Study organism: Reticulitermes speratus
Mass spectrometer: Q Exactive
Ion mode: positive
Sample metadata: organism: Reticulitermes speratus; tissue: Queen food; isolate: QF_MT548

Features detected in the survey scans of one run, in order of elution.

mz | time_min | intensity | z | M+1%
702.5368 | 38.30 | 2.3e4 | - | -
326.1811 | 38.33 | 5.6e4 | - | -
273.2064 | 38.33 | 2.5e4 | - | -
359.8508 | 38.35 | 5.3e4 | - | -
225.1023 | 38.35 | 2.7e4 | - | -
299.9105 | 38.35 | 2.6e4 | - | -
265.2161 | 38.35 | 2.3e4 | - | -
379.0136 | 38.39 | 8.7e4 | - | -
304.2974 | 38.39 | 7.7e4 | - | -
304.2249 | 38.39 | 6.1e4 | - | -
287.2004 | 38.39 | 3.1e4 | - | -
372.8812 | 38.39 | 3.1e4 | - | -
614.4841 | 38.39 | 3.0e4 | - | -
287.1679 | 38.39 | 2.8e4 | - | -
578.6601 | 38.39 | 2.7e4 | - | -
304.1913 | 38.42 | 1.3e5 | - | -
617.5121 | 38.42 | 8.2e4 | 1 | 43
379.9178 | 38.42 | 4.0e4 | - | -
496.8084 | 38.42 | 2.9e4 | - | -
284.1859 | 38.42 | 2.3e4 | - | -
698.2554 | 38.45 | 8.6e4 | 1 | 63
397.8141 | 38.45 | 2.7e4 | - | -
480.8337 | 38.45 | 2.5e4 | - | -
244.1545 | 38.49 | 2.5e4 | - | -
478.1781 | 38.49 | 2.4e4 | - | -
607.4701 | 38.56 | 1.0e5 | 1 | 56
586.5412 | 38.56 | 8.1e4 | 1 | 53
601.7394 | 38.59 | 8.9e4 | - | -
546.7629 | 38.59 | 4.2e4 | - | -
305.2686 | 38.59 | 3.8e4 | - | -
585.7656 | 38.59 | 3.5e4 | - | -
352.8157 | 38.59 | 2.9e4 | - | -
377.8457 | 38.59 | 2.8e4 | - | -
335.8446 | 38.59 | 2.6e4 | - | -
290.2308 | 38.59 | 2.6e4 | - | -
304.1933 | 38.62 | 1.3e5 | - | -
304.3109 | 38.62 | 1.2e5 | - | -
301.2014 | 38.62 | 2.7e4 | - | -
816.6480 | 38.62 | 2.7e4 | - | -
468.3042 | 38.62 | 2.4e4 | - | -
